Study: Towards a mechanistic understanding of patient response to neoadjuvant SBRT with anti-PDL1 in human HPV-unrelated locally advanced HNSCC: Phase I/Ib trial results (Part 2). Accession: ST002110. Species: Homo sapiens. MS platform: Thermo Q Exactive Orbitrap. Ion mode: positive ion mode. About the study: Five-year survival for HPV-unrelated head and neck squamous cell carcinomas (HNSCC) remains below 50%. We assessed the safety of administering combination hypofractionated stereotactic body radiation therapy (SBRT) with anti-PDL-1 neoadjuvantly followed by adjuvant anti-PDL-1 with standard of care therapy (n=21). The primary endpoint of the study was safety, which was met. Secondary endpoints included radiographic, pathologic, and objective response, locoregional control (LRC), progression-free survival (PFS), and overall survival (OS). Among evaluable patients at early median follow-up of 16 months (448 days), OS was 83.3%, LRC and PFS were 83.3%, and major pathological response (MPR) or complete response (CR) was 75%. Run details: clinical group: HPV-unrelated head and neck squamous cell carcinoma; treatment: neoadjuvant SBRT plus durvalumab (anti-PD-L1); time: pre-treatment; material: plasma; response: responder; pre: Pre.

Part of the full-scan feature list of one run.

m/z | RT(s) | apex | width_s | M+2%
132.035 | 111 | 4.8e5 | 5 | -
217.979 | 111 | 4.6e5 | 5 | -
378.111 | 111 | 4.4e5 | 2 | -
196.017 | 111 | 4.1e5 | 5 | -
218.978 | 111 | 3.5e5 | 5 | -
153.993 | 111 | 3.3e5 | 5 | -
110.522 | 111 | 3.2e5 | 1 | -
213.983 | 111 | 3.1e5 | 4 | -
208.015 | 111 | 3.0e5 | 6 | -
333.130 | 111 | 2.9e5 | 2 | -
181.988 | 111 | 2.9e5 | 4 | -
124.087 | 111 | 2.7e5 | 9 | -
109.022 | 111 | 2.6e5 | 5 | -
138.995 | 111 | 2.5e5 | 10 | -
200.012 | 111 | 2.5e5 | 6 | -
160.984 | 111 | 2.3e5 | 10 | -
94.045 | 111 | 2.2e5 | 10 | -
202.216 | 111 | 2.1e5 | 1 | -
69.045 | 111 | 1.8e5 | 5 | -
130.533 | 111 | 1.8e5 | 1 | -
209.013 | 111 | 1.8e5 | 5 | -
200.070 | 111 | 1.7e5 | 2 | -
133.033 | 111 | 1.7e5 | 3 | -
380.255 | 111 | 1.5e5 | 6 | -
124.956 | 111 | 1.5e5 | 11 | -
251.185 | 111 | 1.5e5 | 2 | -
219.976 | 111 | 1.5e5 | 9 | -
122.547 | 111 | 1.4e5 | 3 | -
139.018 | 111 | 1.4e5 | 7 | -
182.012 | 111 | 1.3e5 | 8 | -
99.959 | 111 | 1.2e5 | 5 | -
269.043 | 111 | 1.2e5 | 2 | -
349.007 | 111 | 1.1e5 | 3 | -
227.175 | 111 | 9.8e4 | 1 | -
367.991 | 111 | 9.7e4 | 4 | -
271.237 | 111 | 9.7e4 | 1 | -
168.999 | 111 | 9.7e4 | 5 | -
178.949 | 111 | 9.1e4 | 5 | -
95.085 | 111 | 8.3e4 | 3 | -
206.081 | 111 | 7.9e4 | 2 | -
224.988 | 111 | 7.7e4 | 4 | -
70.492 | 111 | 7.6e4 | 5 | -
134.530 | 111 | 7.4e4 | 3 | -
128.107 | 111 | 7.3e4 | 4 | -
159.986 | 111 | 7.2e4 | 4 | -
130.086 | 111 | 7.2e4 | 7 | -
194.154 | 111 | 7.2e4 | 5 | -
165.091 | 111 | 7.0e4 | 3 | -
89.068 | 111 | 7.0e4 | 6 | -
104.070 | 111 | 6.4e4 | 6 | -
209.154 | 111 | 6.2e4 | 4 | -
130.050 | 111 | 5.7e4 | 4 | -
137.133 | 111 | 4.4e5 | 2 | -
585.270 | 111 | 3.6e5 | 2 | -
293.138 | 111 | 3.6e5 | 1 | -
91.504 | 111 | 3.3e5 | 10 | -
133.530 | 111 | 2.3e5 | 6 | -
311.149 | 111 | 2.2e5 | 2 | -
219.174 | 111 | 1.3e5 | 1 | -
81.070 | 111 | 1.3e5 | 2 | -
262.237 | 111 | 1.1e5 | 2 | -
237.020 | 111 | 1.1e5 | 5 | -
229.143 | 111 | 7.0e4 | 1 | -
215.128 | 111 | 6.9e4 | 2 | -
223.144 | 111 | 3.2e5 | 2 | -
358.258 | 111 | 2.3e5 | 2 | -
342.154 | 111 | 1.6e5 | 2 | -
546.254 | 111 | 1.1e5 | 1 | -
148.112 | 111 | 1.1e5 | 2 | -
236.125 | 111 | 1.1e5 | 2 | -
500.284 | 111 | 1.0e5 | 2 | -
187.133 | 111 | 4.3e4 | 2 | -
219.113 | 112 | 4.8e5 | 2 | -
334.185 | 112 | 2.1e5 | 2 | -
562.249 | 112 | 1.9e5 | 1 | -
414.175 | 112 | 1.7e5 | 3 | -
486.233 | 112 | 1.5e5 | 2 | -
466.315 | 112 | 1.1e5 | 3 | -
498.269 | 112 | 8.7e4 | 2 | -
219.138 | 112 | 6.8e4 | 2 | -
194.117 | 112 | 5.7e4 | 4 | -
110.522 | 112 | 2.3e5 | 2 | -
114.016 | 112 | 1.9e5 | 11 | -
502.301 | 112 | 8.2e4 | 2 | -
145.122 | 112 | 7.3e4 | 3 | -
136.062 | 112 | 6.2e4 | 3 | -
110.518 | 112 | 5.8e4 | 2 | -
227.164 | 112 | 5.5e4 | 2 | -
103.086 | 112 | 4.3e4 | 3 | -
92.503 | 112 | 4.2e4 | 2 | -
223.169 | 112 | 4.5e5 | 2 | -
207.017 | 112 | 3.5e5 | 5 | -
328.248 | 112 | 1.5e5 | 1 | -
434.238 | 112 | 1.5e5 | 2 | -
113.518 | 112 | 1.2e5 | 4 | -
133.033 | 112 | 1.1e5 | 2 | -
205.158 | 112 | 7.0e4 | 1 | -
114.517 | 112 | 6.5e4 | 2 | -
228.030 | 112 | 4.1e4 | 1 | -
368.020 | 113 | 2.5e5 | 5 | -
